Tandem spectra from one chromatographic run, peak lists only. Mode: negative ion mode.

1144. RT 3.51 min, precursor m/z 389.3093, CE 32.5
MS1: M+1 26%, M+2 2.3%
Major (above 50% of base peak): m/z 59.0122

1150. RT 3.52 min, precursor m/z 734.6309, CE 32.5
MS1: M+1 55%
Minor (below 15%): m/z 61.9867
Major (above 50% of base peak): m/z 89.0228

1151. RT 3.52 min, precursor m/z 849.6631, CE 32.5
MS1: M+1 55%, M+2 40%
Minor (below 15%): m/z 147.8985, 594.1523
Major (above 50% of base peak): m/z 78.9574, 168.0421, 799.6695

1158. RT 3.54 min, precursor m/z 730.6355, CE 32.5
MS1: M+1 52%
Minor (below 15%): m/z 180.0541, 237.2224, 255.2332, 261.2224, 263.2381, 268.8282, 281.2505, 373.3463, 390.3748, 391.3587, 640.6052
Moderate (15-50%): m/z 78.9574, 83.0235, 235.2069, 414.3719, 416.3897, 670.6132
Major (above 50% of base peak): m/z 59.0123

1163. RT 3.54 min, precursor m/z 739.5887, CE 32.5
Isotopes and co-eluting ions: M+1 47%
Minor (below 15%): m/z 58.4280, 58.7374, 86.6904, 91.5666, 107.3828, 122.0866, 128.5670, 168.2289, 185.4913, 214.6962, 236.7609
Major (above 50% of base peak): m/z 59.0123

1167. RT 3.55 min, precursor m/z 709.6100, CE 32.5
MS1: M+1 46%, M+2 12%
Minor (below 15%): m/z 59.0123, 391.3774, 649.6248
Major (above 50% of base peak): m/z 61.9867

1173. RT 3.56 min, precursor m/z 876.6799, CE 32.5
Minor (below 15%): m/z 80.9617, 122.9842, 169.0456, 170.0465, 255.2327, 801.6800
Moderate (15-50%): m/z 61.9868, 802.6865
Major (above 50% of base peak): m/z 78.9574, 168.0421

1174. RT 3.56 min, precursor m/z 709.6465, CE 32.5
Minor (below 15%): m/z 59.0122, 649.6254
Major (above 50% of base peak): m/z 61.9867

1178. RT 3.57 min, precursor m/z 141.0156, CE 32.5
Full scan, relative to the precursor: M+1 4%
Major (above 50% of base peak): m/z 59.0123

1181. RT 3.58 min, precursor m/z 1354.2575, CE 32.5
Minor (below 15%): m/z 237.2226, 265.9717, 271.7122, 438.9391, 598.5903, 847.2927, 1144.5320
Moderate (15-50%): m/z 391.3774
Major (above 50% of base peak): m/z 390.3743, 646.6168, 647.6162

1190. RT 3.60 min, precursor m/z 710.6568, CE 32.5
Minor (below 15%): m/z 89.0229, 390.3751, 391.3778, 392.3838, 393.3939, 650.6365
Moderate (15-50%): m/z 59.0123
Major (above 50% of base peak): m/z 61.9868

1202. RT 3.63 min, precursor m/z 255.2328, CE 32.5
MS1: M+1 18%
Minor (below 15%): m/z 255.1763, 255.2880
Major (above 50% of base peak): m/z 255.2327

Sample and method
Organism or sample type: Homo sapiens
MS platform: Thermo Q Exactive Orbitrap
Study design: Untargeted lipidomics of whole blood from patients with maple syrup urine disease (MSUD), MSUD patients after liver transplantation, and healthy controls. The study asks how blood lipid profiles differ between these groups.
Extract: methanol
Clinical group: healthy control
Material: whole blood
Method: reversed-phase C18, negative mode
Run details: chromatography: Reversed phase; Phenomenex Kinetex C18 (30 x 2.1mm,1.7um)
Title: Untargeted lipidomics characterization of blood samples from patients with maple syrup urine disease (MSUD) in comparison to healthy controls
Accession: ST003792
